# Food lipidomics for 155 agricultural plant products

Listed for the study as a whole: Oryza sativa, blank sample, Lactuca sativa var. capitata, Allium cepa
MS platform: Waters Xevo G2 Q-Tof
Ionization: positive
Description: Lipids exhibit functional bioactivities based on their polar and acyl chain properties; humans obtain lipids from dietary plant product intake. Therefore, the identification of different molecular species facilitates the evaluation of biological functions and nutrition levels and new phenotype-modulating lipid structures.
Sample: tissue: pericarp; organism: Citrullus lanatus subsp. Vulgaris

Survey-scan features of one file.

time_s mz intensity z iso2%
3 188.959 8.4e2 - -
3 169.136 5.1e2 - -
4 128.103 3.4e2 - -
5 147.930 9.1e2 - -
5 213.187 4.7e2 - -
5 144.984 8.4e2 - -
6 182.985 5.7e2 - -
6 199.171 3.7e2 - -
6 149.929 6.2e2 - -
6 155.110 5.8e2 - -
6 128.106 4.0e2 - -
6 149.028 3.3e2 - -
7 170.128 7.6e2 - -
7 197.002 7.4e2 - -
7 213.179 4.2e2 - -
7 155.975 5.5e2 - -
8 169.137 3.7e2 - -
8 207.160 3.4e2 - -
9 188.959 8.5e2 - -
9 170.131 8.7e2 - -
9 169.132 4.4e2 - -
10 215.026 4.1e2 - -
10 144.980 5.5e2 - -
10 169.127 3.2e2 - -
11 149.933 1.1e3 - -
11 190.962 7.5e2 - -
11 197.007 5.6e2 - -
12 128.108 3.6e2 - -
12 146.982 4.2e2 - -
13 197.002 7.2e2 - -
13 149.023 4.2e2 - -
13 190.958 8.3e2 - -
14 198.099 1.4e3 - -
14 733.232 1.2e3 - -
14 258.117 6.4e2 - -
14 409.111 5.2e2 - -
16 138.055 9.2e2 - -
16 130.051 6.8e2 - -
16 118.087 5.9e2 - -
18 175.119 1.4e3 - -
